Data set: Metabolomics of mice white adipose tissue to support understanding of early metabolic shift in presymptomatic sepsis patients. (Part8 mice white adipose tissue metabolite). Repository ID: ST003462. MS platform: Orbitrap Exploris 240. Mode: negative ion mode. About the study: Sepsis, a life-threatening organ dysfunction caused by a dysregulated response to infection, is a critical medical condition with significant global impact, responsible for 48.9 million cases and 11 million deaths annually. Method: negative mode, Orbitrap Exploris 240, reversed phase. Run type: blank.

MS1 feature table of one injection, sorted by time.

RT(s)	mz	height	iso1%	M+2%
60	298.924	7.6e4	-	-
60	221.988	7.5e4	-	-
60	296.913	6.6e4	-	-
60	203.087	6.0e4	-	-
60	295.905	5.2e4	-	-
60	195.968	5.1e4	-	-
60	148.984	4.9e4	-	-
60	254.976	4.5e4	-	-
60	250.980	4.4e4	-	-
60	156.895	4.0e4	-	-
60	493.819	2.7e4	-	-
60	298.914	9.8e4	-	-
60	299.911	8.8e4	-	-
60	270.929	6.7e4	-	-
60	106.926	3.9e4	-	-
61	339.857	1.1e5	-	-
61	342.855	1.0e5	-	-
61	148.939	8.7e4	-	-
61	322.886	7.8e4	-	-
61	119.926	7.6e4	-	-
61	340.858	6.9e4	-	-
61	130.940	5.5e4	-	-
61	311.862	4.0e4	-	-
61	207.970	3.8e4	-	-
61	132.935	2.6e4	-	-
62	108.989	9.7e4	-	-
62	194.924	5.4e4	-	-
62	258.952	4.5e4	-	-
62	150.916	3.1e4	-	-
62	126.905	3.1e4	-	-
63	230.956	8.4e4	-	-
63	239.903	8.1e4	-	-
63	154.974	6.5e4	-	-
63	257.955	3.9e4	-	-
63	161.926	3.7e4	-	-
63	205.936	3.5e4	-	-
63	226.901	3.3e4	-	-
63	91.912	3.2e4	-	-
63	248.903	3.3e4	-	-
63	220.909	2.5e4	-	-
